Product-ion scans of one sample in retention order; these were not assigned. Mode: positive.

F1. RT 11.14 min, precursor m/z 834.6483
831.1250	1
831.6130	1
832.6058	1
834.6480	100

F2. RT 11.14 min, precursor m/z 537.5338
254.2318	2
281.2820	20
282.2648	100
283.2679	24
299.2922	25
300.2993	2
537.5302	2

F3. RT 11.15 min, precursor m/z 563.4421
93.0366	2
95.0154	9
105.0377	1
107.0530	2
119.0553	1
121.0726	1
131.0573	2
135.0887	1
145.0734	2
147.0901	1
149.0696	5
159.0914	2
161.0709	2
161.1071	1
163.1224	1
173.1103	1
211.1300	1
279.2165	1
282.2640	1
285.2061	2
307.1898	25
308.1930	5
309.2025	2
325.2035	1
559.5146	1
560.5190	39
561.5219	9
563.4417	100

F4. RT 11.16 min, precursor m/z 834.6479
831.1201	1
834.6479	100

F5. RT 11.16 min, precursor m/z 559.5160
95.0151	1
95.0512	1
107.0509	1
149.0694	1
161.0686	1
285.2066	1
307.1904	9
308.2003	1
557.4500	1
559.5159	100

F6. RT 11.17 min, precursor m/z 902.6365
834.6491	100
835.6513	50
836.6550	15
837.6633	3
856.6235	4

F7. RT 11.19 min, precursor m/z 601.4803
137.0348	1
285.2150	1
332.2965	1
341.2315	1
347.2491	1
563.4418	1
580.5656	1
598.4707	1
598.5315	3
599.4779	2
601.4789	100

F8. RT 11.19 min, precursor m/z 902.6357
834.6487	100
835.6488	53
836.6538	12
837.6543	2
856.6200	3
857.6359	2

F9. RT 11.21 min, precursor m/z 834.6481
496.3214	1
765.5997	1
830.6065	1
831.1101	1
831.6171	1
832.5937	1
834.6487	100

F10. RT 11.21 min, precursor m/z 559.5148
95.0159	2
121.0661	1
131.0550	1
135.0885	1
147.0897	1
149.0712	1
157.0757	1
175.0860	1
187.1257	1
307.1884	10
308.1969	1
473.4130	1
557.4470	1
559.5147	100

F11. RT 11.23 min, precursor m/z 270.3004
83.0489	3
100.0782	3
145.0733	2
184.1843	5
185.1859	2
186.1990	37
187.1994	2
226.2336	12
230.1210	2
254.2346	3
268.2444	2
270.2997	100

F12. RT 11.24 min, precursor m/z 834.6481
142.9188	1
226.9324	2
496.3258	1
552.2777	1
553.2980	1
559.5283	1
563.4452	1
565.4715	1
654.5729	1
672.5865	1
705.4844	1
775.6235	1
777.4848	1
830.6302	1
831.1163	4
831.6032	3
832.1142	2
832.6179	1
832.6655	1
832.7348	1
834.6486	100

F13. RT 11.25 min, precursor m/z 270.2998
83.0501	3
97.0672	4
102.0967	4
186.1995	35
187.2023	4
226.2351	16
254.2404	2
268.2528	5
270.2999	100

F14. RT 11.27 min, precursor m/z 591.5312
310.2988	4
325.2061	1
331.2494	1
332.2534	4
335.2809	31
336.2835	3
337.2593	3
339.1831	2
389.1856	1
588.5056	4
588.5443	6
589.3694	1
589.4299	3
589.5258	4
591.5323	100

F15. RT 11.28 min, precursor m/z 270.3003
83.0519	2
88.0398	2
102.0950	7
128.1130	3
158.1672	2
184.1814	3
186.1984	27
226.2332	18
227.2346	4
254.2319	3
256.2432	2
270.2994	100

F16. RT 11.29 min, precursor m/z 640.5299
384.2787	100
385.2820	24
386.2823	2
640.5278	16

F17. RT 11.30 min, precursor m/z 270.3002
102.0953	3
114.0963	2
186.1998	40
187.2018	3
226.2328	13
227.2383	5
254.2275	3
270.2993	100

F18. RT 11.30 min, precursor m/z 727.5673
135.0868	1
147.0896	3
149.1043	2
291.1797	2
297.2401	2
319.1763	70
320.1806	12
321.1774	3
349.1853	6
381.3461	2
383.3592	1
428.3665	5
588.5331	2
589.5303	2
685.4406	23
686.4355	11
687.4363	2
724.5641	5
725.5679	3
727.5659	100

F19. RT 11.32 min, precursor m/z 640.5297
384.2786	100
385.2821	35
386.2853	4
638.5360	4
640.5336	15

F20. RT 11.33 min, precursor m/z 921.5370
552.2682	2
565.1946	4
582.1966	4
583.2106	12
584.2121	4
585.2038	5
593.1972	6
607.2562	3
611.2000	3
625.2220	95
626.2236	38
627.2211	42
628.2223	12
639.2793	3
642.2249	16
643.2328	100
644.2343	35
645.2326	34
646.2360	18
647.2300	2
903.5220	10
904.5289	7
905.5283	4
917.6400	4
918.5861	3
918.6564	3
919.6915	88
921.5377	34

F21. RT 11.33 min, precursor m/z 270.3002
102.0993	2
156.1472	2
170.1705	2
186.1982	25
226.2340	21
230.1199	2
270.3001	100

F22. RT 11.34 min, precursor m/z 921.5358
565.1970	3
582.2031	3
583.2061	8
584.2110	2
593.1927	7
594.1971	3
595.1923	3
625.2225	100
626.2236	36
627.2198	39
628.2211	10
629.2208	2
642.2247	10
643.2325	50
644.2354	25
645.2310	21
646.2347	7
903.5259	9
904.5251	6
905.5213	5
919.6893	29
921.5342	16

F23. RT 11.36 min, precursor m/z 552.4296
95.0523	7
119.0549	7
133.0724	6
135.0890	6
143.0579	6
145.0738	15
157.0765	10
161.1084	9
165.1016	11
171.0926	6
185.1090	7
205.1397	26
206.1421	6
209.1190	7
251.1625	6
270.1851	6
283.1889	9
296.3174	23
309.2087	10
336.2328	16
349.2399	8
356.3800	5
388.3078	7
459.3583	20
472.3657	24
473.3734	11
550.6248	100
552.4357	6

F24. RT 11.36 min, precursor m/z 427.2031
158.9357	7
165.0636	9
272.2740	9
282.2975	5
300.3114	10
335.1430	6
367.1783	100
368.1866	21
369.1945	5
427.2021	62

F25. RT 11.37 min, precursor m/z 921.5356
565.2007	4
583.2086	4
585.2114	3
593.1934	7
594.2004	3
595.1920	2
625.2215	100
626.2249	42
627.2197	37
628.2220	14
642.2260	10
643.2320	40
644.2343	16
645.2302	14
646.2312	6
903.5248	12
904.5275	7
905.5243	6
919.6858	3
921.5387	10

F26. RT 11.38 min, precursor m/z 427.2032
158.9404	6
159.0925	5
165.0643	9
185.1124	8
187.0454	7
254.1256	5
272.2771	13
356.3815	5
357.1876	6
359.2072	10
362.2235	6
367.1315	6
367.1783	95
368.1843	8
425.4866	6
427.2027	100

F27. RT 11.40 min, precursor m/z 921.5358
565.1984	5
567.1937	2
582.2007	2
583.2078	5
593.1957	9
595.1975	4
621.2665	6
625.2220	100
626.2255	40
627.2220	37
628.2215	12
639.2874	3
642.2285	7
643.2316	42
644.2355	19
645.2288	15
646.2386	6
903.5228	10
904.5302	8
905.5262	4
917.6859	2
918.5939	3
919.6845	5
921.5324	11

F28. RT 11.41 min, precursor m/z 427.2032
157.0754	6
158.9383	10
165.0648	9
187.0872	5
203.0843	7
226.9325	11
237.0873	6
272.2858	11
356.3771	8
357.1895	7
358.1910	6
359.2135	7
367.1780	100
368.1799	19
369.1850	7
385.1827	6
427.2019	78

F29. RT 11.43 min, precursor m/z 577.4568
95.0141	2
95.0521	2
96.0198	2
109.0323	2
109.0675	2
121.0363	2
131.0507	2
133.0739	2
135.0866	4
143.0579	2
145.0750	2
149.0718	3
157.0751	2
159.0918	2
161.0748	2
163.0814	2
280.2094	2
282.2609	2
285.2077	3
293.2307	2
307.1896	31
308.1951	9
321.2661	6
574.4650	2
574.5043	2
575.4077	3
575.4932	2
577.4584	100

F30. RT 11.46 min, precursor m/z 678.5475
136.0449	3
150.0610	1
178.0943	1
220.1472	1
331.2516	5
332.2552	1
358.2960	13
359.3019	5
360.3131	2
422.2988	36
423.3002	9
424.2969	3
541.4584	2
614.5468	32
615.5507	12
616.5494	3
675.4582	1
675.5996	2
676.5273	3
676.5956	2
678.5470	100

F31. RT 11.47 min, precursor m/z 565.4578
90.9422	1
95.0153	1
121.0718	1
133.0738	1
135.0872	1
143.0590	1
158.9379	5
159.0942	1
175.1271	1
185.1051	1
187.1249	1
207.1522	1
226.9362	5
264.2509	2
282.2651	3
307.1895	1
309.2033	3
310.2998	1
312.3093	1
562.5193	2
563.3639	2
563.4387	5
565.4576	100

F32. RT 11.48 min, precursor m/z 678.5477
136.0454	1
150.0630	3
178.0956	1
220.1466	2
331.2518	1
358.2977	16
359.3009	6
360.3118	2
422.2997	42
423.3019	10
424.3010	3
614.5489	28
615.5499	13
616.5508	3
663.5237	1
664.5276	1
675.5834	1
678.5479	100

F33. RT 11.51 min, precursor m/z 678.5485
136.0446	2
150.0624	1
220.1474	1
290.2318	1
331.2527	1
358.2987	15
359.3015	3
360.3096	1
422.2993	34
423.3042	12
424.3014	2
614.5495	29
615.5506	14
616.5543	2
676.5880	1
678.5484	100

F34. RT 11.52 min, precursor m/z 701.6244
108.0157	28
109.0697	3
110.0131	3
135.0892	3
163.1244	3
201.1420	2
226.9362	5
255.1931	5
293.1225	7
311.2579	3
318.3078	3
336.3149	100
337.3189	24
338.3310	3
344.2164	3
371.0911	2
382.3048	6
383.3252	2
383.3650	5
400.3160	59
401.3197	23
402.3121	8
592.5649	3
634.5833	3
682.5393	8
698.5726	3
699.4766	5
699.5444	5

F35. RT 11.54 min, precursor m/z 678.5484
136.0460	2
150.0624	1
178.0956	1
220.1488	1
331.2559	1
358.2986	17
359.3028	4
360.3135	2
376.3091	1
407.2722	1
422.2994	38
423.3011	11
424.3004	2
614.5486	29
615.5533	12
616.5563	2
663.5207	1
678.5477	100

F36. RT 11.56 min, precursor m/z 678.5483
136.0444	2
150.0646	2
165.0656	1
206.1305	1
220.1500	2
279.1057	1
290.2292	1
331.2489	1
358.2990	14
359.3047	6
360.3111	2
407.2791	1
422.3000	38
423.3030	10
424.2964	2
425.3080	1
600.5326	1
614.5498	30
615.5508	12
616.5552	2
663.5251	1
675.4946	1
675.5762	1
676.5333	1
678.5482	100

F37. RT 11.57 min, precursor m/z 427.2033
90.9428	11
121.0693	6
158.9405	8
181.0576	5
226.9360	7
268.1605	6
272.2803	17
323.1784	6
338.3671	6
357.1835	5
359.1904	11
367.1778	100
368.1827	25
369.1808	6
425.2722	8
427.2015	72

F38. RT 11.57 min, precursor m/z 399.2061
95.0523	4
115.9373	5
339.1775	5
355.1731	4
397.2293	4
399.2057	100

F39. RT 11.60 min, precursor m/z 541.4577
158.9396	5
200.9300	12
209.0602	5
256.2455	9
264.2580	6
282.2618	6
283.2578	6
284.2782	7
311.2833	9
499.2730	5
538.2546	6
538.6365	8
539.2458	4
541.4578	100

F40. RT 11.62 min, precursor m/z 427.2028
90.9416	11
147.0893	5
158.9372	22
159.0881	6
173.0737	6
277.1488	6
356.3825	13
357.1915	8
367.1802	100
368.1794	17
369.1849	8
427.2021	88

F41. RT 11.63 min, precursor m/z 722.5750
104.0753	1
152.0397	2
275.1982	1
306.2273	2
307.2494	2
308.2491	1
311.1395	2
349.1886	2
374.2918	12
375.2974	2
376.3033	2
423.2664	1
438.2947	26
439.2969	9
463.3401	1
587.5370	1
591.4732	6
658.5779	18
659.5768	9
660.5753	2
661.5986	1
685.4328	6
686.4321	4
707.5515	2
719.5472	10
720.5190	3
720.6182	1
722.5739	100

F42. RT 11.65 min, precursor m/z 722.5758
104.0755	1
132.0698	1
149.0361	1
152.0475	1
236.1487	1
360.2846	1
374.2958	9
375.2957	3
376.3055	1
435.3022	1
438.2941	23
439.2986	10
463.3061	1
587.5381	1
590.5479	1
591.4537	1
642.5755	1
658.5745	24
659.5844	7
660.5784	2
685.4393	5
686.4423	1
707.5469	1
719.5488	5
720.5209	1
720.5658	3
720.6244	1
722.5747	100

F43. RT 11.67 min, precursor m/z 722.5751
90.9405	1
104.0735	1
152.0417	1
307.2453	2
311.1333	1
349.1901	1
374.2936	15
375.2982	4
376.3088	1
438.2964	23
439.3024	8
440.2997	2
501.4536	1
587.5356	1
588.5253	1
590.5467	2
642.5799	2
644.5663	1
658.5792	20
659.5786	14
660.5786	3
685.4380	4
686.4476	1
707.5535	1
719.5334	4
720.5336	1
720.5829	1
722.5753	100

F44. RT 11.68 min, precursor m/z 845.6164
207.0827	2
217.0669	1
235.0793	2
251.0729	1
279.0681	7
280.0728	2
297.0811	7
449.2119	1
591.4698	1
622.3546	1
650.5944	1
673.4711	2
674.4656	1
730.5034	1
733.4941	3
734.4886	3
782.6241	1
785.6008	6
786.5952	3
787.6112	2
841.6401	1
842.6556	10
843.0735	1
843.6611	7
845.6161	100

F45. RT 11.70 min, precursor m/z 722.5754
104.0754	3
132.0717	2
152.0407	1
209.0948	1
307.2475	1
311.1340	1
374.2952	15
375.2968	5
376.3154	1
438.2944	33
439.2969	8
440.3039	1
501.4607	1
520.2542	1
557.5156	1
588.5458	1
590.5465	1
642.5710	1
658.5758	25
659.5784	9
660.5809	2
663.4521	1
685.4401	5
719.5186	2
719.5689	2
720.4781	1
720.5555	2
722.5750	100

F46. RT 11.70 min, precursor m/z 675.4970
293.1225	100
294.1262	16
295.1294	4
358.3040	2
422.3001	5
614.5535	6
672.5425	2
673.5195	4
675.4985	91

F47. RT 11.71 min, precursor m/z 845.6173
124.0542	1
207.0806	2
217.0663	1
226.9324	2
235.0757	1
279.0725	12
280.0741	2
281.0820	2
297.0837	9
506.2711	1
561.3353	1
673.4644	2
674.4622	2
709.5590	2
733.4893	5
734.4935	2
781.6352	2
785.5987	4
786.5921	4
787.6149	1
841.6769	1
842.5885	2
842.6517	14
843.5134	1
843.5787	2
843.6625	9
845.6164	100

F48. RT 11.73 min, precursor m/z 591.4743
95.0147	5
95.0503	2
109.0328	1
109.0692	2
121.0723	3
133.0731	2
135.0866	1
145.0835	1
149.0692	6
157.0714	1
175.0922	1
201.1415	1
215.1564	1
229.1379	1
285.2100	3
307.1902	35
307.2474	1
308.1924	7
310.2958	1
326.2001	1
356.3799	2
542.5301	1
588.5489	9
589.3755	1
589.4146	3
589.4797	2
589.5600	1
591.4731	100

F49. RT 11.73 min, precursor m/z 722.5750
104.0767	2
158.9402	2
163.1247	2
226.9315	2
235.1886	1
374.2946	13
375.3033	3
438.2947	22
439.2966	6
440.2978	3
463.3369	2
590.5483	2
591.4816	3
642.5793	2
658.5778	18
659.5817	8
660.5773	2
685.4420	15
686.4280	4
719.5181	2
719.5978	3
720.4365	1
720.5857	3
720.6403	3
722.5753	100

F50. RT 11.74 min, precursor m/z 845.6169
104.0746	1
128.1166	2
158.9381	2
187.0539	2
189.0694	1
205.0640	1
207.0814	2
217.0630	1
224.1826	1
235.0749	2
251.0694	3
252.0766	2
261.0620	2
279.0721	17
297.0816	9
298.0834	2
318.1656	1
650.5707	1
673.4673	2
674.4821	2
733.4803	3
785.5923	9
786.5962	1
787.5925	1
842.6564	5
843.5046	1
843.6566	5
845.6183	100

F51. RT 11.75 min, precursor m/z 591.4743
81.0333	1
93.0363	2
95.0158	5
107.0528	2
119.0567	1
121.0710	2
123.0489	1
131.0527	1
135.0887	2
137.0671	1
143.0555	1
149.0703	8
159.0902	1
161.0698	3
161.1062	1
163.0874	2
171.0946	1
187.1252	2
285.2096	1
307.1902	33
308.1948	8
320.2230	2
325.1997	1
335.2430	1
588.5513	3
589.4127	2
589.5500	2
591.4734	100

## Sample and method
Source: Sarcophyton glaucum
Acquired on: maXis
Strain: S. glaucum clade F
Latitude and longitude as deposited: 6.98 N, 134.22 E
Extract: dichloromethane-methanol (1:1)
Method: C18 reverse phase, ESI positive, maXis
Material: soft coral crude extract
Setting: Peleliu
Study: Sarcophyton coral samples from Palau
